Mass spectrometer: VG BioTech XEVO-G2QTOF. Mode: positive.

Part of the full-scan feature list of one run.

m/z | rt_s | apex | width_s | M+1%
236.031 | 757 | 4.3e2 | 1 | -
229.141 | 757 | 5.7e2 | 2 | -
204.022 | 757 | 5.2e2 | 0 | -
234.011 | 757 | 6.9e2 | 1 | -
188.961 | 757 | 3.3e2 | 2 | -
204.019 | 758 | 3.5e2 | 1 | -
103.132 | 758 | 6.0e2 | 2 | -
103.130 | 758 | 4.7e2 | 1 | -
88.074 | 759 | 4.2e2 | 1 | -
338.349 | 759 | 3.9e2 | 1 | -
207.160 | 759 | 3.5e2 | 1 | -
338.339 | 759 | 4.4e2 | 1 | -
279.091 | 760 | 5.9e2 | 2 | -
188.957 | 760 | 3.6e2 | 2 | -
764.539 | 761 | 3.5e2 | 3 | -
158.097 | 761 | 5.1e2 | 2 | -
338.345 | 761 | 3.6e2 | 3 | -
147.932 | 762 | 4.2e2 | 4 | -
251.185 | 762 | 4.1e2 | 1 | -
273.172 | 762 | 3.4e2 | 1 | -
251.189 | 762 | 3.8e2 | 3 | -
234.013 | 762 | 4.2e2 | 1 | -
232.018 | 763 | 5.1e2 | 1 | -
382.317 | 763 | 6.0e2 | 2 | -
170.097 | 765 | 3.9e2 | 3 | -
382.313 | 765 | 7.4e2 | 2 | -
171.151 | 765 | 4.9e2 | 2 | -
174.129 | 765 | 4.3e2 | 1 | -
207.159 | 765 | 4.5e2 | 1 | -
382.322 | 765 | 4.4e2 | 1 | -
245.120 | 765 | 3.5e2 | 1 | -
149.932 | 765 | 4.6e2 | 3 | -
301.164 | 765 | 4.0e2 | 2 | -
251.189 | 765 | 5.7e2 | 2 | -
245.116 | 766 | 3.9e2 | 1 | -
259.153 | 766 | 4.0e2 | 2 | -
190.957 | 766 | 5.7e2 | 1 | -
252.218 | 766 | 5.4e2 | 3 | 19
204.021 | 766 | 4.7e2 | 2 | -
171.149 | 766 | 3.9e2 | 2 | -
338.338 | 766 | 5.5e2 | 1 | -
190.992 | 766 | 3.9e2 | 1 | -
201.976 | 766 | 7.3e2 | 1 | -
498.764 | 766 | 4.0e2 | 0 | -
169.028 | 767 | 8.4e2 | 2 | -
226.013 | 767 | 7.7e2 | 1 | -
127.968 | 767 | 7.4e2 | 1 | -
92.006 | 767 | 7.4e2 | 1 | -
195.124 | 767 | 7.0e2 | 1 | -
138.982 | 767 | 6.8e2 | 0 | -
213.019 | 767 | 5.3e2 | 1 | -
497.236 | 767 | 4.9e2 | 1 | -
104.107 | 767 | 4.4e2 | 1 | -
165.991 | 767 | 3.7e2 | 1 | -
172.113 | 767 | 3.5e2 | 2 | -
180.007 | 767 | 3.5e2 | 1 | -
182.023 | 767 | 8.3e2 | 1 | -
85.077 | 767 | 8.0e2 | 1 | -
490.820 | 767 | 7.8e2 | 1 | -
955.607 | 767 | 6.0e2 | 1 | -
342.264 | 767 | 5.3e2 | 0 | -
486.824 | 767 | 5.2e2 | 1 | -
128.523 | 767 | 5.2e2 | 0 | -
732.566 | 767 | 4.9e2 | 1 | -
259.022 | 767 | 4.7e2 | 1 | -
231.030 | 767 | 3.9e2 | 1 | -
399.039 | 767 | 5.2e2 | 1 | -
121.040 | 767 | 3.8e2 | 0 | -
335.259 | 767 | 5.4e2 | 1 | -
274.904 | 767 | 5.2e2 | 1 | -
447.038 | 767 | 4.5e2 | 0 | -
191.022 | 767 | 4.2e2 | 0 | -
484.242 | 767 | 8.4e2 | 2 | -
645.302 | 767 | 7.8e2 | 1 | -
256.916 | 767 | 6.5e2 | 1 | -
499.260 | 767 | 6.4e2 | 1 | -
576.508 | 767 | 6.3e2 | 1 | -
85.030 | 767 | 3.8e2 | 1 | -
145.052 | 767 | 3.7e2 | 1 | -
345.922 | 767 | 3.5e2 | 2 | -
354.933 | 767 | 8.4e2 | 2 | -
399.045 | 767 | 6.2e2 | 1 | -
127.039 | 767 | 6.1e2 | 1 | -
524.372 | 767 | 5.2e2 | 1 | -
236.993 | 767 | 4.9e2 | 1 | -
218.980 | 767 | 4.7e2 | 1 | -
803.438 | 767 | 3.6e2 | 1 | -
447.046 | 767 | 7.0e2 | 1 | -
200.026 | 767 | 6.6e2 | 1 | -
631.334 | 767 | 6.5e2 | 1 | -
483.743 | 767 | 6.4e2 | 1 | -
394.744 | 767 | 5.2e2 | 1 | -
94.046 | 767 | 4.6e2 | 1 | -
132.102 | 767 | 4.5e2 | 1 | -
315.929 | 767 | 4.1e2 | 1 | -
552.502 | 767 | 3.3e2 | 2 | -
151.036 | 767 | 7.8e2 | 1 | -
646.297 | 767 | 6.2e2 | 1 | 46
577.518 | 767 | 6.2e2 | 2 | -
221.537 | 767 | 5.9e2 | 1 | -
551.507 | 767 | 5.6e2 | 2 | -
171.024 | 767 | 5.3e2 | 1 | -
484.744 | 767 | 5.3e2 | 1 | -
221.993 | 767 | 4.8e2 | 2 | -
645.803 | 767 | 4.6e2 | 2 | -
100.013 | 767 | 4.5e2 | 1 | -
169.008 | 767 | 4.1e2 | 1 | -
89.006 | 767 | 3.8e2 | 1 | -
341.904 | 767 | 3.7e2 | 1 | -
201.023 | 767 | 3.6e2 | 1 | -
100.511 | 768 | 8.1e2 | 2 | -
89.010 | 768 | 7.8e2 | 1 | -
334.913 | 768 | 5.8e2 | 1 | -
332.917 | 768 | 5.7e2 | 1 | -
153.994 | 768 | 5.5e2 | 1 | -
113.521 | 768 | 5.4e2 | 1 | -
239.238 | 768 | 5.3e2 | 1 | -
252.861 | 768 | 5.2e2 | 1 | -
273.895 | 768 | 5.1e2 | 1 | -
660.369 | 768 | 5.0e2 | 1 | -
202.997 | 768 | 4.6e2 | 1 | -
645.277 | 768 | 3.5e2 | 1 | -
288.895 | 768 | 8.0e2 | 1 | -
180.006 | 768 | 7.3e2 | 2 | -
113.519 | 768 | 6.3e2 | 1 | -
659.351 | 768 | 6.1e2 | 1 | -
100.958 | 768 | 5.2e2 | 2 | -
488.271 | 768 | 4.5e2 | 2 | -
190.982 | 768 | 4.4e2 | 1 | -
250.863 | 768 | 6.7e2 | 2 | -
146.988 | 768 | 6.5e2 | 1 | -
263.898 | 768 | 5.6e2 | 1 | -
484.233 | 768 | 4.8e2 | 1 | -
289.889 | 768 | 4.5e2 | 0 | -
265.893 | 768 | 4.0e2 | 1 | -
174.958 | 768 | 3.7e2 | 1 | -
144.962 | 768 | 6.7e2 | 2 | -
258.913 | 768 | 5.8e2 | 2 | -
485.248 | 768 | 3.9e2 | 1 | -
117.960 | 768 | 8.4e2 | 1 | -
201.977 | 768 | 7.6e2 | 1 | -
483.231 | 768 | 6.1e2 | 1 | -
483.750 | 768 | 4.4e2 | 1 | -
81.522 | 768 | 4.3e2 | 1 | -
113.514 | 768 | 3.8e2 | 1 | -
108.024 | 768 | 3.5e2 | 2 | -
271.898 | 768 | 4.1e2 | 1 | -
92.505 | 768 | 7.9e2 | 1 | -
245.880 | 768 | 4.3e2 | 1 | -
306.893 | 769 | 7.5e2 | 2 | -
174.959 | 769 | 4.1e2 | 1 | -
127.971 | 769 | 4.0e2 | 1 | -
179.995 | 769 | 3.4e2 | 4 | -
613.476 | 769 | 5.8e2 | 1 | 53
243.884 | 769 | 5.3e2 | 1 | -
171.992 | 769 | 4.4e2 | 1 | -
270.891 | 769 | 4.2e2 | 1 | -
576.513 | 769 | 3.4e2 | 2 | -
256.917 | 769 | 5.9e2 | 1 | -
304.894 | 769 | 4.2e2 | 1 | -
224.991 | 769 | 8.1e2 | 1 | -
343.929 | 769 | 4.2e2 | 1 | -
168.000 | 769 | 4.5e2 | 3 | -
300.897 | 769 | 5.0e2 | 1 | -
179.998 | 769 | 3.7e2 | 1 | -
92.502 | 770 | 3.8e2 | 1 | -
89.009 | 770 | 4.3e2 | 2 | -
138.975 | 770 | 5.5e2 | 1 | -
200.976 | 770 | 4.2e2 | 1 | -
184.959 | 770 | 3.7e2 | 1 | -
199.991 | 770 | 5.6e2 | 2 | -
113.520 | 770 | 3.4e2 | 1 | -
185.985 | 770 | 3.5e2 | 1 | -
224.988 | 770 | 6.6e2 | 1 | -
108.962 | 771 | 5.3e2 | 3 | -
153.982 | 771 | 3.5e2 | 1 | -
200.973 | 771 | 4.2e2 | 1 | -
146.982 | 771 | 7.5e2 | 1 | -
90.008 | 771 | 5.4e2 | 2 | -
300.894 | 771 | 4.9e2 | 1 | -
184.962 | 771 | 4.6e2 | 2 | -
148.972 | 771 | 3.8e2 | 2 | -
153.013 | 771 | 3.6e2 | 1 | -
258.890 | 771 | 5.9e2 | 1 | -
303.884 | 771 | 3.4e2 | 1 | -
145.956 | 771 | 4.2e2 | 2 | -
167.998 | 771 | 5.0e2 | 2 | -
88.509 | 771 | 3.6e2 | 1 | -
304.891 | 772 | 4.4e2 | 1 | -
201.977 | 772 | 5.4e2 | 3 | -
90.492 | 772 | 3.5e2 | 1 | -
130.008 | 772 | 5.9e2 | 3 | -
114.018 | 772 | 4.0e2 | 1 | -
174.957 | 772 | 3.7e2 | 3 | -
142.961 | 773 | 7.7e2 | 3 | -
125.966 | 773 | 5.0e2 | 3 | -
184.965 | 773 | 5.0e2 | 2 | -
239.892 | 773 | 4.0e2 | 1 | -
253.908 | 773 | 3.5e2 | 1 | -
180.987 | 773 | 4.5e2 | 1 | -
